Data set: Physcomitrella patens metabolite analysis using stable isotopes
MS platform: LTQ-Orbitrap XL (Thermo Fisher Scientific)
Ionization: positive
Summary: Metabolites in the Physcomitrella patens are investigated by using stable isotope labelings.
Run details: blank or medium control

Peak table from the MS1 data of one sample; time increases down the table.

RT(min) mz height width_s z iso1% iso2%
1.93 370.799 1.2e5 9 - - -
1.93 151.039 1.1e5 7 - - -
1.93 181.993 1.1e5 7 - - -
1.93 515.438 1.0e5 7 2 69 -
1.93 507.449 1.0e5 7 2 84 -
1.93 144.986 9.7e4 10 - - -
1.93 680.590 7.7e4 7 2 99 -
1.97 728.598 1.7e6 12 1 48 7
1.97 444.300 1.5e6 18 1 20 2
1.97 1038.896 5.9e5 12 1 78 27
1.97 731.581 3.8e5 11 1 31 21
1.97 741.566 1.6e5 9 1 49 -
1.97 1017.875 1.2e5 9 1 69 24
1.97 1025.864 1.1e5 9 1 80 -
1.97 754.598 1.0e5 9 1 47 -
1.97 1015.879 8.3e4 9 1 73 -
1.97 391.293 7.3e4 70 - - -
1.97 223.994 6.7e4 16 - - -
2.00 471.258 4.5e6 27 1 29 3
2.00 434.316 2.2e6 18 1 19 3
2.00 755.556 1.4e6 13 1 51 10
2.00 416.304 1.0e6 18 1 17 3
2.00 744.613 7.5e5 13 1 46 14
2.00 515.250 4.3e5 18 1 21 -
2.00 512.286 3.6e5 20 1 20 -
2.00 726.602 3.1e5 13 1 49 -
2.00 469.263 2.7e5 27 1 18 -
2.00 760.535 2.6e5 13 1 53 8
2.00 773.567 2.5e5 16 1 48 9
2.00 470.300 2.4e5 20 1 20 -
2.00 783.552 1.9e5 13 1 41 -
2.00 721.596 1.6e5 16 1 49 -
2.00 457.332 1.5e5 13 - - -
2.00 1044.833 1.2e5 13 1 67 -
2.00 713.570 1.1e5 11 1 39 -
2.00 796.584 9.8e4 13 1 57 -
2.00 753.561 9.0e4 13 1 40 -
2.00 703.585 8.8e4 13 1 38 -
2.00 688.576 8.7e4 11 2 97 -
2.00 767.557 7.4e4 16 1 38 43
2.00 217.962 7.2e4 18 - - -
2.00 901.490 6.9e4 18 1 47 56
2.04 442.304 6.9e5 43 1 19 3
2.04 127.509 1.3e5 29 - - -
2.04 447.283 1.1e5 41 1 18 -
2.04 475.343 1.0e5 31 1 22 -
2.04 762.624 8.5e4 22 1 35 -
2.04 523.424 8.5e4 13 2 73 -
2.04 561.229 8.2e4 45 - - -
2.08 132.007 6.3e5 13 - - -
2.08 489.269 6.3e5 43 1 18 5
2.08 158.966 6.1e5 13 - - -
2.08 460.314 1.6e5 60 1 22 55
2.08 452.326 9.3e4 37 1 20 -
2.12 173.035 7.5e5 14 - - -
2.12 158.007 6.8e5 16 - - -
2.12 182.990 5.3e5 27 - - -
2.16 141.962 2.2e5 18 - - -
2.16 805.593 7.6e4 18 1 43 -
2.23 201.013 1.3e5 62 - - -
2.30 158.007 8.5e5 11 - - -
2.30 158.965 7.7e5 11 - - -
2.30 132.007 7.0e5 11 - - -
2.30 178.031 1.1e5 58 - - -
2.34 232.985 5.6e5 51 - - -
2.34 169.981 8.5e4 68 - - -
2.34 252.052 6.7e4 55 - - -
2.38 530.296 1.0e5 47 - - -
2.48 186.961 1.3e6 30 1 4 -
2.48 158.965 8.5e5 17 - - -
2.48 204.971 3.1e5 40 1 3 -
2.48 199.034 3.1e5 32 - - -
2.48 303.891 1.5e5 51 - - -
2.48 197.085 8.1e4 53 1 8 -
2.51 110.023 2.2e5 32 - - -
2.51 176.016 2.0e5 63 - - -
2.51 178.013 1.4e5 60 - - -
2.51 250.996 1.0e5 47 - - -
2.51 184.965 9.3e4 33 - - -
2.54 132.006 6.6e5 10 - - -
2.54 249.211 1.5e5 48 - - -
2.54 245.998 6.6e4 31 - - -
2.58 186.960 1.4e6 23 1 2 1
2.58 199.992 4.7e5 60 - - -
2.58 227.988 3.9e5 51 1 5 -
2.58 141.961 2.8e5 8 - - -
2.58 102.094 1.7e5 47 - - -
2.65 304.898 1.8e5 51 1 6 -
2.65 554.188 1.6e5 60 - - -
2.65 218.003 1.2e5 42 - - -
2.65 176.975 1.1e5 48 - - -
2.68 132.006 8.0e5 12 - - -
2.68 150.016 2.5e5 86 - - -
2.72 158.964 9.0e5 23 - - -
2.75 158.006 1.4e6 33 - - -
2.75 199.033 4.2e5 29 - - -
2.75 141.961 3.3e5 6 - - -
2.79 191.045 1.8e5 51 - - -
2.86 204.031 7.7e4 46 - - -
2.89 182.989 7.2e5 35 - - -
2.89 145.038 2.5e5 19 - - -
2.93 158.006 1.3e6 9 1 4 -
2.96 173.033 9.7e5 40 - - -
2.96 132.006 8.3e5 13 1 3 -
2.96 141.961 3.1e5 21 - - -
2.96 148.019 1.1e5 82 - - -
3.00 145.038 2.9e5 8 - - -
3.04 132.004 8.6e5 6 - - -
3.04 110.021 2.5e5 19 - - -
3.04 171.036 2.4e5 32 - - -
3.07 158.003 1.3e6 17 - - -
3.07 158.961 7.6e5 21 - - -
3.07 186.956 5.6e5 31 - - -
3.07 232.980 2.0e5 43 - - -
3.07 249.206 1.1e5 96 - - -
3.07 472.250 9.1e4 25 - - -
3.10 435.308 8.9e4 43 - - -
3.14 143.040 2.1e5 17 - - -
3.14 163.047 1.7e5 30 - - -
3.17 182.985 7.3e5 15 - - -
3.21 432.309 1.7e5 57 - - -
3.24 204.027 7.1e4 49 - - -
3.28 158.003 1.2e6 10 - - -
3.28 132.004 8.9e5 29 - - -
3.28 199.988 4.1e5 66 - - -
3.28 110.020 2.4e5 10 - - -
3.28 371.101 6.7e4 96 - - -
3.35 158.961 6.9e5 8 1 3 -
3.35 414.298 9.8e4 57 - - -
3.38 178.027 9.8e4 25 - - -
3.45 173.030 1.0e6 67 - - -
3.45 132.004 9.0e5 8 - - -
3.45 143.040 4.0e5 10 - - -
3.48 130.008 4.3e5 37 - - -
3.48 147.031 1.9e5 10 - - -
3.52 163.046 2.5e5 10 - - -
3.59 141.959 3.0e5 14 - - -
3.59 110.020 2.6e5 28 - - -
3.59 113.965 1.1e5 106 - - -
3.62 182.985 8.6e5 29 - - -
3.66 143.040 5.3e5 16 - - -
3.66 130.008 4.7e5 8 - - -
3.69 130.008 4.9e5 35 - - -
3.69 171.034 3.6e5 42 - - -
3.69 147.031 2.0e5 12 - - -
3.72 145.035 7.7e5 10 - - -
3.72 176.032 6.8e4 63 - - -
3.81 163.046 2.6e5 8 - - -
3.81 102.013 2.0e5 38 - - -
3.85 161.050 2.0e5 60 - - -
3.85 150.014 1.5e5 20 - - -
3.88 132.004 8.1e5 17 - - -
3.91 182.985 9.1e5 62 - - -
3.91 163.046 3.3e5 16 - - -
3.91 147.031 2.0e5 21 - - -
3.91 287.889 7.0e4 93 - - -
3.95 132.004 7.9e5 8 - - -
3.95 113.964 1.1e5 18 - - -
4.01 145.035 9.8e5 8 - - -
4.04 141.959 4.1e5 31 - - -
4.04 110.020 2.9e5 51 - - -
4.04 249.939 2.7e5 146 1 4 -
4.04 200.996 2.2e5 176 1 4 -
4.04 181.056 1.1e5 126 - - -
4.04 159.969 7.5e4 174 - - -
4.08 167.013 2.4e5 77 1 3 -
4.11 125.986 1.4e5 76 - - -
4.11 102.034 1.1e5 363 - - -
4.11 151.035 9.9e4 16 - - -
4.11 233.967 6.6e4 70 - - -
4.14 141.959 3.7e5 6 - - -
4.18 130.008 3.7e5 10 - - -
4.21 143.040 7.1e5 35 - - -
4.31 173.030 7.0e5 49 - - -
4.31 147.031 1.9e5 22 - - -
4.34 104.009 1.5e5 57 - - -
4.37 141.959 3.5e5 18 - - -
4.37 102.013 2.8e5 27 - - -
4.44 163.046 3.3e5 12 - - -
4.44 141.959 3.3e5 10 - - -
4.50 102.013 2.6e5 14 - - -
4.50 161.050 2.4e5 27 - - -
4.53 145.035 1.3e6 10 - - -
4.53 158.961 5.5e5 19 - - -
4.53 104.009 1.5e5 10 - - -
4.53 176.032 9.5e4 31 - - -
4.57 143.040 1.1e6 15 - - -
4.57 178.027 8.5e4 118 - - -
4.60 132.004 6.0e5 23 - - -
4.60 158.003 4.8e5 29 - - -
4.60 199.988 3.1e5 23 - - -
4.63 102.013 3.7e5 19 - - -
4.63 171.034 3.7e5 17 - - -
4.63 147.031 1.9e5 87 - - -
4.66 132.004 5.3e5 10 - - -
4.73 130.008 5.0e5 10 - - -
4.76 143.040 1.5e6 21 - - -
4.79 130.008 4.8e5 8 - - -
4.82 110.020 2.4e5 14 - - -
4.82 176.032 1.1e5 17 - - -
